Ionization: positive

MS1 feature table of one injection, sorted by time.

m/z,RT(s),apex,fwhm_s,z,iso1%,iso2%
242.894,788,5.1e0,4,-,-,-
436.276,788,3.0e0,6,-,-,-
108.962,788,2.0e0,2,-,-,-
101.504,788,6.1e0,3,-,-,-
428.341,788,3.0e0,5,-,-,-
100.957,789,7.1e0,5,-,-,-
149.949,789,5.1e0,4,-,-,-
295.892,789,4.1e0,5,-,-,-
140.997,790,3.0e1,13,-,-,-
243.894,790,3.2e1,13,-,-,-
101.510,790,1.1e1,3,-,-,-
749.443,790,3.0e0,7,-,-,-
112.519,791,3.2e1,8,-,-,-
284.921,791,1.1e1,3,-,-,-
183.967,791,4.1e0,3,-,-,-
144.989,791,7.1e0,4,-,-,-
242.878,791,6.4e0,3,-,-,-
141.992,793,2.5e1,6,-,-,-
245.876,793,1.1e1,3,-,-,-
102.010,793,3.0e0,2,-,-,-
108.522,793,3.0e0,3,-,-,-
199.990,793,3.0e0,3,-,-,-
417.244,794,1.8e1,3,-,-,-
313.909,794,8.1e0,4,-,-,-
100.962,794,5.1e0,2,-,-,-
418.241,794,4.1e0,5,-,-,-
140.994,794,2.9e1,6,-,-,-
100.015,794,1.7e1,14,-,-,-
102.035,794,6.1e0,7,-,-,-
154.970,795,2.2e1,3,-,-,-
114.019,795,1.1e1,4,-,-,-
125.971,795,1.0e1,5,-,-,-
319.282,795,6.1e0,4,-,-,-
101.009,795,8.1e0,5,-,-,-
482.399,795,7.1e0,7,-,-,-
116.971,795,4.1e0,3,-,-,-
154.975,796,1.7e1,5,-,-,-
496.445,796,3.0e0,2,-,-,-
137.972,796,1.3e1,5,-,-,-
178.994,797,9.1e0,5,-,-,-
112.964,797,9.1e0,5,-,-,-
542.187,797,7.1e0,4,-,-,-
241.895,797,2.0e1,3,-,-,-
149.025,797,7.3e0,8,-,-,-
436.255,797,4.1e0,4,-,-,-
158.965,798,3.0e1,2,-,-,-
117.954,798,8.1e0,3,-,-,-
100.959,798,5.3e0,3,-,-,-
111.456,799,3.0e0,5,-,-,-
448.257,799,1.6e1,6,-,-,-
101.014,799,1.1e1,3,-,-,-
124.960,800,6.1e0,6,-,-,-
115.970,800,2.1e1,4,-,-,-
223.993,800,1.9e1,4,-,-,-
466.261,800,1.7e1,5,-,-,-
165.991,800,1.7e1,5,-,-,-
156.996,800,9.1e0,6,-,-,-
102.512,800,6.1e0,3,-,-,-
183.966,800,5.1e0,6,-,-,-
473.259,801,6.1e0,4,-,-,-
284.914,801,1.3e1,5,-,-,-
140.950,801,1.0e1,4,-,-,-
417.255,802,1.4e1,5,-,-,-
140.998,802,3.6e1,13,-,-,-
270.099,802,2.1e1,15,2,29,-
142.988,802,1.5e1,4,-,-,-
114.015,802,8.1e0,9,-,-,-
158.008,802,7.1e0,4,-,-,-
526.420,802,7.1e0,10,-,-,-
244.885,802,5.1e0,4,-,-,-
165.994,803,1.8e1,7,-,-,-
435.280,803,9.1e0,6,-,-,-
158.969,804,2.9e1,9,-,-,-
505.268,804,2.9e1,7,-,-,-
186.974,804,2.9e1,5,-,-,-
145.957,804,1.8e1,11,-,-,-
138.968,806,4.6e0,5,-,-,-
284.918,806,1.4e1,5,-,-,-
496.444,806,5.1e0,5,-,-,-
101.078,807,1.5e1,2,-,-,-
113.966,807,2.2e1,16,-,-,-
141.959,808,2.2e1,10,-,-,-
539.196,809,3.0e1,4,-,-,-
142.996,809,2.1e1,8,-,-,-
154.990,809,1.0e1,2,-,-,-
138.996,809,8.1e0,5,-,-,-
114.018,809,7.1e0,5,-,-,-
505.263,809,3.4e1,5,-,-,-
483.290,809,3.2e1,3,-,-,-
147.948,809,3.0e0,6,-,-,-
312.272,810,3.7e1,5,-,-,-
243.890,810,3.2e1,18,-,-,-
113.514,810,8.1e0,3,-,-,-
115.967,810,2.3e1,7,-,-,-
112.518,811,3.1e1,9,-,-,-
223.998,811,1.8e1,3,-,-,-
101.071,811,1.7e1,7,-,-,-
271.103,811,1.0e1,5,-,-,-
138.974,811,8.1e0,5,-,-,-
282.918,812,6.1e0,5,-,-,-
137.968,812,1.3e1,11,-,-,-
186.982,813,3.2e1,4,-,-,-
245.886,813,1.7e1,9,-,-,-
130.968,813,9.1e0,4,-,-,-
449.270,813,8.1e0,4,-,-,-
114.974,813,7.1e0,5,-,-,-
110.519,813,4.1e0,6,-,-,-
241.884,813,2.2e1,3,-,-,-
159.972,814,6.6e0,6,-,-,-
282.918,814,6.1e0,5,-,-,-
685.125,814,5.1e0,3,-,-,-
483.273,815,2.6e1,10,-,-,-
145.957,815,2.1e1,7,-,-,-
539.197,816,3.2e1,13,-,-,-
101.067,816,1.1e1,4,-,-,-
302.981,817,1.9e1,3,-,-,-
117.960,817,1.4e1,6,-,-,-
337.270,817,1.3e1,4,-,-,-
536.200,817,8.1e0,6,-,-,-
482.409,817,6.1e0,4,-,-,-
250.869,818,3.0e0,5,-,-,-
165.992,818,2.1e1,13,-,-,-
102.093,818,7.1e0,5,-,-,-
158.010,818,5.1e0,4,-,-,-
505.250,819,3.0e1,7,-,-,-
115.969,819,2.8e1,12,-,-,-
178.997,819,1.4e1,3,-,-,-
141.983,819,3.9e1,6,-,-,-
142.995,819,1.6e1,7,-,-,-
300.983,819,7.1e0,3,-,-,-
140.998,820,4.0e1,27,-,-,-
539.210,820,3.4e1,4,-,-,-
466.259,820,1.3e1,5,-,-,-
443.344,820,1.0e1,5,-,-,-
284.910,820,1.5e1,3,-,-,-
790.607,820,1.3e1,5,-,-,-
436.393,820,3.0e0,4,-,-,-
112.665,821,4.1e0,4,-,-,-
131.535,821,3.0e0,6,-,-,-
337.284,821,1.7e1,6,-,-,-
101.509,822,1.1e1,22,-,-,-
313.912,822,8.1e0,3,-,-,-
223.992,824,2.2e1,11,-,-,-
290.614,824,1.4e1,6,-,-,-
101.012,824,1.4e1,17,-,-,-
138.978,824,1.3e1,4,-,-,-
154.966,824,9.9e0,6,-,-,-
102.513,824,4.1e0,3,-,-,-
302.986,825,1.3e1,4,-,-,-
417.265,825,9.1e0,4,-,-,-
284.921,826,2.3e1,5,-,-,-
540.186,826,1.2e1,3,-,-,-
154.990,826,8.1e0,5,-,-,-
182.967,827,3.3e1,11,-,-,-
178.994,827,1.0e1,5,-,-,-
126.969,827,4.1e0,4,-,-,-
186.983,827,2.7e1,3,-,-,-
142.991,827,1.8e1,6,-,-,-
102.132,827,9.1e0,4,-,-,-
101.967,827,4.1e0,5,-,-,-
241.890,828,2.6e1,4,-,-,-
158.970,828,2.5e1,3,-,-,-
313.907,829,1.1e1,5,-,-,-
336.324,829,5.1e0,5,-,-,-
399.315,830,1.1e1,4,-,-,-
158.965,830,2.3e1,7,-,-,-
138.976,830,1.4e1,5,-,-,-
548.525,831,5.1e0,6,-,-,-
145.959,831,2.5e1,10,-,-,-
338.350,831,6.1e0,5,-,-,-
100.962,832,4.1e0,4,-,-,-
584.474,832,3.0e0,4,-,-,-
113.969,832,1.9e1,14,-,-,-
795.571,832,9.9e0,4,-,-,-
185.994,832,7.1e0,4,-,-,-
155.978,832,4.1e0,3,-,-,-
576.555,832,3.0e0,6,-,-,-
243.893,833,3.9e1,4,-,-,-
746.576,833,8.1e0,3,-,-,-
293.888,833,5.9e0,4,-,-,-
113.517,833,4.1e0,6,-,-,-
435.259,833,4.1e0,5,-,-,-
223.994,834,3.0e1,9,-,-,-
115.966,834,3.0e1,16,-,-,-
246.887,834,4.1e0,5,-,-,-
141.957,834,1.5e1,4,-,-,-
153.958,834,1.2e1,4,-,-,-
102.132,834,7.1e0,4,-,-,-
161.971,834,3.0e0,4,-,-,-
144.977,835,1.2e1,7,-,-,-
178.990,835,1.1e1,6,-,-,-
125.974,835,7.9e0,9,-,-,-
185.986,835,7.5e0,6,-,-,-
186.986,835,3.1e1,4,-,-,-
100.014,835,1.8e1,33,-,-,-
614.509,835,9.1e0,4,-,-,-
154.967,835,9.1e0,3,-,-,-
101.974,835,5.1e0,3,-,-,-
203.000,835,5.1e0,4,-,-,-
142.993,836,2.0e1,8,-,-,-
